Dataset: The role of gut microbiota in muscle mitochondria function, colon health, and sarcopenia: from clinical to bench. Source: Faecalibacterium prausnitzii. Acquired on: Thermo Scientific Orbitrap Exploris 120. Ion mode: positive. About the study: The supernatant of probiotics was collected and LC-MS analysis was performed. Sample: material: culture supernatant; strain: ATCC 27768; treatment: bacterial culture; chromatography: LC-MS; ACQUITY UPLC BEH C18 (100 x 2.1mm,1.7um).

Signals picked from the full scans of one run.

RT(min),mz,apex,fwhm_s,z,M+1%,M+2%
2.62,166.1,8.0e8,3,1,10,-
2.62,120.1,1.7e8,3,1,9,-
2.62,149.1,8.2e6,3,1,12,-
2.62,131.1,5.2e6,3,-,-,-
2.62,509.3,5.1e6,3,1,26,-
2.62,602.3,4.8e6,5,1,29,27
2.62,458.2,4.0e6,3,1,25,-
2.62,103.1,3.8e6,3,-,-,-
2.62,429.3,3.7e6,11,-,-,-
2.63,74.1,9.8e6,3,-,-,-
2.63,292.1,6.5e6,3,-,-,-
2.64,188.1,2.1e8,2,-,-,-
2.64,203.1,7.1e7,3,-,-,-
2.64,569.3,3.7e6,3,-,-,-
2.65,132.1,2.6e8,2,1,15,1
2.65,205.1,2.2e8,3,1,12,-
2.65,146.1,7.8e6,3,-,-,-
2.65,159.1,4.5e6,3,-,-,-
2.66,189.1,9.4e7,7,1,8,-
2.66,496.3,5.2e7,4,1,25,5
2.66,130.1,3.3e7,3,-,-,-
2.66,700.4,2.7e7,3,1,39,10
2.66,518.3,1.4e7,4,1,31,7
2.66,625.4,1.1e7,4,1,34,-
2.66,283.1,1.0e7,3,1,16,8
2.66,70.1,5.5e6,4,-,-,-
2.66,534.2,5.1e6,4,1,23,-
2.66,112.1,4.9e6,4,-,-,-
2.66,345.2,4.3e6,6,-,-,-
2.66,232.2,3.9e6,4,-,-,-
2.68,132.1,6.1e8,3,1,6,-
2.68,86.1,2.3e8,3,1,5,-
2.68,219.1,7.8e7,5,1,9,-
2.68,215.1,2.1e7,3,-,-,-
2.68,684.4,9.6e6,3,1,36,-
2.68,714.4,9.6e6,3,1,39,9
2.68,710.4,4.1e6,3,-,-,-
2.69,223.1,1.9e7,3,-,-,-
2.69,294.1,1.8e7,3,1,14,-
2.69,765.5,1.1e7,3,1,46,11
2.69,359.2,6.0e6,4,-,-,-
2.69,243.1,5.9e6,3,-,-,-
2.70,562.3,4.2e7,4,1,27,7
2.70,689.4,3.9e7,5,1,40,10
2.70,334.2,7.6e6,3,1,15,-
2.70,584.3,6.6e6,3,1,28,-
2.71,229.2,8.8e7,3,1,12,-
2.71,252.1,8.5e6,3,-,-,-
2.72,104.1,1.4e8,4,1,5,-
2.72,330.2,4.8e6,3,-,-,-
2.73,221.2,7.8e7,4,1,11,-
2.74,330.1,1.1e7,4,-,-,-
2.75,118.1,3.3e8,4,1,5,-
2.75,235.2,1.8e8,3,1,10,-
2.75,352.2,6.3e6,3,-,-,-
2.76,257.1,7.4e6,3,-,-,-
2.78,387.3,9.3e6,3,-,-,-
2.78,246.2,6.2e6,3,-,-,-
2.78,263.1,5.1e6,3,-,-,-
2.79,132.1,3.8e8,3,-,-,-
2.79,86.1,1.6e8,4,1,5,-
2.79,247.2,4.0e7,4,1,11,-
2.79,647.4,1.2e7,3,1,35,8
2.79,528.3,9.4e6,3,1,29,-
2.79,252.1,6.9e6,3,-,-,-
2.79,203.1,4.5e6,3,-,-,-
2.80,397.2,1.5e7,4,1,22,4
2.81,530.3,1.4e8,5,1,32,6
2.81,270.2,8.9e6,5,1,13,-
2.81,552.3,8.6e6,4,-,-,-
2.81,368.2,5.3e6,3,1,20,-
2.82,553.3,7.0e6,7,1,28,-
2.82,659.4,4.8e6,3,-,-,-
2.82,589.3,4.4e6,3,1,32,-
2.82,194.2,3.7e6,4,-,-,-
2.82,283.1,3.6e6,3,-,-,-
2.83,279.1,1.2e7,5,-,-,-
2.83,130.1,8.1e6,10,-,-,-
2.83,711.4,5.6e6,3,1,43,-
2.84,330.2,8.2e6,4,-,-,-
2.85,652.4,2.6e8,5,1,36,8
2.85,242.2,2.5e7,3,1,13,-
2.85,266.1,1.2e7,3,-,-,-
2.85,72.5,1.1e7,5,-,-,-
2.85,237.1,6.7e6,3,-,-,-
2.85,239.1,6.6e6,3,-,-,-
2.85,781.5,6.5e6,4,1,36,-
2.85,479.2,5.5e6,3,1,22,-
2.85,253.1,5.2e6,3,-,-,-
2.85,320.2,4.7e6,5,1,15,-
2.85,769.5,3.9e6,5,1,35,-
2.85,72.6,3.8e6,5,-,-,-
2.86,150.1,1.9e8,4,1,5,4
2.86,189.1,5.5e7,4,1,9,-
2.86,674.4,4.9e7,5,1,35,9
2.86,133.0,3.2e7,4,-,-,-
2.86,805.4,2.9e7,3,1,46,14
2.86,690.4,8.2e6,4,1,38,14
2.87,518.3,7.1e6,4,-,-,-
2.88,576.3,2.9e7,8,1,34,6
2.88,138.1,2.0e7,3,1,7,-
2.88,286.2,9.3e6,3,1,13,20
2.88,304.2,8.6e6,3,1,17,-
2.88,601.3,6.3e6,3,1,37,-
2.88,604.3,5.0e6,3,1,34,-
2.88,415.3,3.9e6,7,1,24,-
2.90,442.3,9.4e6,5,1,23,-
2.91,175.1,2.0e7,3,1,7,-
2.91,411.3,4.9e6,4,1,23,-
2.92,1100.6,3.2e7,4,1,66,23
2.92,1122.6,6.5e6,3,1,59,-
2.92,587.3,3.7e6,4,-,-,-
2.93,215.1,1.2e8,3,1,11,1
2.95,260.2,1.2e8,3,1,12,1
2.95,205.1,3.3e7,4,1,9,-
2.95,212.1,2.0e7,3,1,10,-
2.95,470.3,1.9e7,7,1,24,-
2.95,519.3,6.4e6,3,1,23,-
2.95,486.3,5.6e6,7,1,25,-
2.95,380.2,4.9e6,3,1,21,-
2.95,282.1,4.2e6,5,-,-,-
2.95,238.2,3.9e6,3,-,-,-
2.96,256.2,1.9e7,3,1,12,-
2.96,402.2,5.1e6,3,1,21,-
2.97,246.1,7.4e7,5,1,10,-
2.97,631.3,6.7e6,3,1,35,8
2.98,376.2,7.3e6,3,1,26,-
3.00,276.2,7.4e6,3,1,17,14
3.01,366.2,1.1e8,3,1,19,2
3.01,753.4,7.1e6,3,1,38,11
3.01,268.1,4.2e6,5,-,-,-
3.02,118.1,2.4e8,3,1,6,-
3.02,72.1,1.1e8,3,1,4,-
3.02,269.2,9.7e7,3,1,12,-
3.02,706.3,2.4e7,3,1,37,12
3.02,617.3,1.1e7,3,1,34,11
3.02,698.4,1.1e7,4,1,40,7
3.02,316.2,8.5e6,3,1,13,20
3.02,723.4,6.3e6,3,1,40,-
3.02,358.2,4.9e6,3,1,20,-
3.02,306.2,4.4e6,3,-,-,-
3.02,387.2,4.3e6,5,1,33,-
3.02,728.3,3.9e6,4,-,-,-
3.02,720.4,3.7e6,3,1,35,-
3.04,254.2,5.3e8,3,1,11,-
3.04,182.1,1.0e8,3,1,10,-
3.04,165.1,2.5e7,3,-,-,-
3.04,229.2,1.1e7,3,1,13,-
3.04,736.4,1.1e7,2,1,41,-
3.04,217.2,7.3e6,3,-,-,-
3.04,136.1,6.8e6,3,-,-,-
3.04,371.2,6.5e6,4,1,14,-
3.04,425.2,4.2e6,3,-,-,-
3.05,614.3,5.1e6,3,-,-,-
3.05,245.1,3.6e6,3,-,-,-
3.06,206.0,2.1e7,2,-,-,-
3.07,194.0,7.0e6,5,-,-,-
3.07,292.1,6.5e6,2,-,-,-
3.07,401.9,4.0e6,2,-,-,-
3.07,258.0,3.8e6,3,-,-,-
3.10,332.9,8.2e7,4,1,7,30
3.10,136.9,6.5e7,5,1,2,15
3.10,234.9,6.3e7,4,1,4,21
3.10,528.8,2.8e7,4,1,13,-
3.10,626.8,2.5e7,4,1,13,-
3.10,430.9,1.7e7,4,1,9,-
3.10,628.8,1.2e7,4,1,15,20
3.10,530.8,1.2e7,4,1,13,20
3.10,724.8,7.7e6,4,1,18,-
3.10,432.9,6.8e6,4,1,9,14
3.10,726.8,4.6e6,4,1,17,27
3.10,822.8,4.0e6,4,1,22,-
3.11,192.0,4.2e7,3,1,5,-
3.11,387.9,1.4e7,3,1,9,27
3.11,583.9,1.0e7,3,1,13,-
3.11,681.9,9.7e6,3,1,17,-
3.11,485.9,7.1e6,3,1,14,-
3.11,290.0,6.9e6,3,-,-,-
3.11,683.9,4.9e6,3,1,16,22
3.11,585.9,3.9e6,3,1,15,18
3.13,116.1,2.2e7,6,1,6,-
3.14,176.9,1.0e7,5,-,-,-
3.15,196.0,5.7e6,3,1,21,-
3.16,158.1,8.0e6,4,1,7,-
3.16,228.2,4.1e6,5,-,-,-
3.17,254.2,1.9e7,2,-,-,-
3.17,347.2,4.8e6,3,1,14,-
3.19,508.2,3.6e7,3,1,27,5
3.19,1162.6,8.4e6,3,1,68,27
3.19,546.2,6.5e6,3,1,25,12
3.19,466.2,3.6e6,3,1,19,-
3.20,674.3,5.6e7,3,1,39,8
3.20,712.3,4.7e7,3,1,40,13
3.20,1124.6,1.7e7,3,1,64,22
3.20,603.3,4.5e6,5,1,37,7
3.20,303.2,3.9e6,3,1,10,-
3.21,245.2,8.6e6,3,1,10,-
3.21,221.1,4.4e6,3,1,9,2
3.22,254.2,1.1e8,5,1,11,1
3.22,751.4,1.6e7,5,1,44,-
3.22,525.3,6.7e6,4,1,26,-
3.22,563.2,4.0e6,4,1,27,10
3.23,575.3,5.9e6,3,-,-,-
3.24,482.2,7.6e6,4,1,21,11
3.24,191.1,7.2e6,3,1,7,-
3.25,555.2,1.2e7,5,1,29,6
3.25,444.2,1.2e7,5,1,21,4
3.25,306.0,5.8e6,3,1,9,-
3.25,177.1,5.2e6,3,-,-,-
3.26,346.1,7.3e6,3,-,-,-
3.27,758.4,1.9e8,3,1,44,11
3.27,796.4,1.3e8,3,1,44,17
3.27,226.2,3.1e7,2,1,27,-
3.27,491.2,2.6e7,3,1,24,4
3.27,84.3,8.6e6,3,-,-,-
3.27,88.5,5.7e6,3,-,-,-
3.27,529.2,5.6e6,3,1,28,9
3.29,1025.6,2.1e7,3,1,58,19
3.29,217.1,1.8e7,3,1,9,-
3.29,780.4,8.6e6,3,1,47,8
3.29,1063.5,6.3e6,3,1,57,27
3.29,326.2,4.3e6,4,1,16,15
3.29,209.1,4.3e6,3,1,14,-
3.29,202.1,4.0e6,3,-,-,-
3.29,215.1,3.7e6,5,-,-,-
3.30,226.2,6.8e7,3,1,12,-
3.30,85.1,7.2e6,3,-,-,-
3.30,835.4,4.3e6,3,1,40,16
3.31,397.2,2.6e7,3,1,18,30
3.31,359.3,6.2e6,3,-,-,-
3.31,795.4,5.5e6,3,-,-,-
3.32,258.1,1.9e7,3,1,12,3
3.32,267.1,1.7e7,3,1,10,-
3.32,294.2,6.4e6,3,1,18,-
3.32,296.1,3.8e6,3,-,-,-
3.33,360.2,6.2e6,4,1,17,-
3.33,343.2,4.9e6,6,1,15,-
3.33,440.2,4.6e6,5,1,20,-
3.34,187.1,3.9e7,3,1,8,5
3.35,730.4,8.6e7,3,1,42,11
3.35,288.2,3.2e7,5,1,12,3
3.35,207.1,7.9e6,3,1,6,-
3.35,697.3,5.6e6,2,1,7,14
3.35,81.2,3.6e6,3,-,-,-
3.35,147.1,3.6e6,3,-,-,-
3.36,588.3,2.8e7,3,1,35,8
3.36,659.3,1.3e7,3,1,38,9
3.36,217.2,8.2e6,3,-,-,-
3.36,545.3,5.3e6,3,1,25,-
3.36,501.3,4.2e6,3,1,24,-
3.37,681.3,1.2e7,3,1,34,8
3.37,843.4,7.7e6,3,1,42,-
3.37,752.3,3.7e6,3,1,50,-
3.39,821.4,3.8e6,3,1,42,-
3.41,269.0,2.0e8,3,-,-,-
3.41,225.0,4.2e6,3,-,-,-
3.42,298.0,6.8e7,3,1,8,-
3.42,134.0,4.9e7,3,1,4,-
3.42,380.0,1.9e7,3,1,10,-
3.42,327.1,1.1e7,3,-,-,-
3.42,573.1,1.0e7,2,-,-,-
3.42,216.0,9.8e6,3,-,-,-
3.42,491.1,8.6e6,2,-,-,-
3.42,245.0,6.6e6,3,-,-,-
3.42,409.1,6.5e6,4,-,-,-
3.42,737.1,5.5e6,2,-,-,-
3.42,322.0,5.2e6,3,-,-,-
3.42,819.1,5.0e6,2,-,-,-
3.42,256.0,4.4e6,3,-,-,-
3.42,404.0,4.2e6,3,-,-,-
3.43,544.0,3.4e7,3,1,13,4
3.43,679.0,3.4e7,5,-,-,-
3.43,462.0,3.4e7,3,1,13,-
3.43,626.0,2.3e7,3,1,14,-
3.43,761.0,2.1e7,5,-,-,-
3.43,708.0,1.9e7,3,1,19,4
3.43,568.0,1.2e7,4,1,11,-
3.43,790.0,1.2e7,3,1,20,-
3.43,434.0,1.1e7,5,-,-,-
3.43,650.0,9.2e6,4,-,-,-
3.43,872.0,8.9e6,3,1,20,-
3.43,925.0,8.7e6,4,-,-,-
3.43,732.0,8.1e6,3,-,-,-
3.43,90.1,8.0e6,4,-,-,-
3.43,655.1,7.2e6,2,-,-,-
3.43,814.0,6.1e6,3,-,-,-
3.43,352.0,5.8e6,5,-,-,-
3.43,705.5,4.9e6,3,1,31,-
3.43,486.0,4.8e6,3,-,-,-
3.43,954.0,4.7e6,3,1,35,-
3.43,582.5,4.6e6,3,-,-,-
3.43,1007.0,4.4e6,4,1,50,-
3.43,623.5,4.4e6,3,-,-,-
3.43,896.0,4.3e6,3,-,-,-
3.43,664.5,4.3e6,3,-,-,-
3.43,720.0,4.3e6,3,-,-,-
3.43,638.0,3.7e6,3,-,-,-
3.43,734.5,3.7e6,3,-,-,-
3.45,843.0,1.4e7,4,1,39,10
3.45,609.0,4.6e6,4,-,-,-
3.46,269.0,2.9e8,4,1,7,1
3.46,105.0,1.1e8,7,1,2,-
3.46,187.0,9.3e7,6,1,4,-
3.46,433.0,8.8e7,5,-,-,-
3.46,515.0,7.8e7,5,1,14,3
3.46,351.0,7.1e7,6,-,-,-
3.46,597.0,5.1e7,5,1,21,4
3.46,328.0,3.0e7,3,1,9,-
3.46,293.0,2.1e7,7,1,5,-
3.46,539.0,1.7e7,5,1,14,-
3.46,492.0,1.7e7,3,1,12,-
3.46,574.0,1.4e7,3,1,19,-
3.46,457.0,1.4e7,6,-,-,-
3.46,410.0,1.4e7,3,1,9,-
3.46,621.0,1.4e7,5,1,16,-
3.46,375.0,1.4e7,7,1,8,-
3.46,703.0,1.1e7,5,1,24,-
3.46,656.0,9.7e6,3,-,-,-
3.46,680.0,8.5e6,4,-,-,-
3.46,785.0,7.7e6,5,1,40,18
3.46,762.0,7.0e6,4,1,21,-
3.46,738.0,6.9e6,3,1,31,-
3.46,867.0,5.2e6,5,1,34,-
3.46,176.0,4.8e6,3,1,21,-
3.46,527.0,4.6e6,4,-,-,-
3.46,820.1,4.5e6,3,1,34,-
3.46,568.5,3.6e6,3,-,-,-
3.47,164.0,4.5e7,3,-,-,-
3.47,227.0,1.7e7,5,-,-,-
3.47,129.0,1.1e7,5,-,-,-
3.47,246.0,1.0e7,3,-,-,-
3.47,120.1,6.6e6,8,-,-,-
3.52,162.1,6.2e7,3,1,8,-
3.52,228.1,1.7e7,4,1,10,19
3.52,305.1,3.8e6,5,-,-,-
3.53,282.2,4.0e6,5,-,-,-
3.54,260.2,2.0e7,4,-,-,-
3.54,585.3,9.0e6,3,1,34,-
3.54,395.2,8.5e6,3,1,16,-
3.54,668.4,8.4e6,3,1,37,8
3.54,227.1,6.1e6,3,-,-,-
3.54,690.3,5.7e6,4,1,40,12
3.54,371.2,4.5e6,3,-,-,-
3.54,607.3,4.5e6,3,1,29,-
3.55,274.2,3.6e7,3,1,10,-
3.55,1030.5,1.1e7,3,1,53,18
3.55,1008.6,9.3e6,3,1,52,15
3.55,146.1,8.2e6,3,-,-,-
3.55,234.1,6.1e6,3,-,-,-
3.55,256.1,4.9e6,3,-,-,-
3.55,332.2,4.4e6,5,1,15,-
3.56,261.1,7.0e7,3,1,13,-
3.56,283.1,1.5e7,4,-,-,-
3.56,129.1,1.1e7,3,-,-,-
3.56,604.3,1.1e7,5,1,32,8
3.56,561.3,6.4e6,3,1,27,6
3.56,847.9,5.2e6,3,1,46,-
3.56,848.4,4.7e6,3,1,16,-
3.56,836.9,4.6e6,3,1,44,-
3.56,292.2,3.9e6,3,1,18,-
3.56,837.4,3.8e6,3,1,17,-
3.57,182.1,9.4e6,3,-,-,-
3.57,76.0,4.0e6,3,-,-,-
3.58,176.1,3.1e7,3,1,6,-
3.58,319.2,8.4e6,3,1,12,-
3.58,341.1,5.2e6,3,-,-,-
3.58,385.2,4.3e6,3,1,16,15
3.60,244.1,6.4e7,3,1,10,-
3.60,166.1,3.5e7,3,1,5,5
3.60,188.0,2.2e7,3,1,5,4
3.60,247.1,8.3e6,5,-,-,-
3.60,628.3,6.2e6,3,1,37,9
3.60,266.1,6.0e6,3,-,-,-
3.60,650.3,5.8e6,3,1,23,-
3.60,279.1,3.7e6,3,-,-,-
3.62,230.1,1.9e7,3,1,10,-
3.62,755.4,1.5e7,3,1,40,9
3.62,777.4,6.7e6,3,1,42,-
3.62,284.1,4.0e6,3,1,10,-
3.63,775.4,6.7e6,3,1,39,-
3.63,614.3,5.6e6,3,1,33,10
3.63,331.2,4.2e6,3,-,-,-
3.64,260.1,1.1e7,3,-,-,-
3.64,753.4,7.5e6,3,1,39,-
3.65,477.2,1.9e7,3,1,22,-
3.65,156.1,1.5e7,3,-,-,-
3.65,217.1,1.4e7,3,1,9,9
3.65,147.1,7.5e6,3,-,-,-
3.66,133.1,4.5e7,2,1,4,-
3.66,455.2,3.8e7,3,1,21,4
3.66,104.1,1.5e7,2,-,-,-
3.66,253.1,8.5e6,3,-,-,-
3.66,587.3,4.8e6,3,-,-,-
3.66,229.2,4.0e6,3,-,-,-
3.67,679.4,3.1e7,4,1,33,7
3.67,106.0,1.1e7,3,-,-,-
3.67,701.3,8.9e6,4,1,34,7
3.67,87.0,5.6e6,3,-,-,-
3.67,582.3,5.0e6,3,1,29,15
3.67,213.1,4.9e6,3,-,-,-
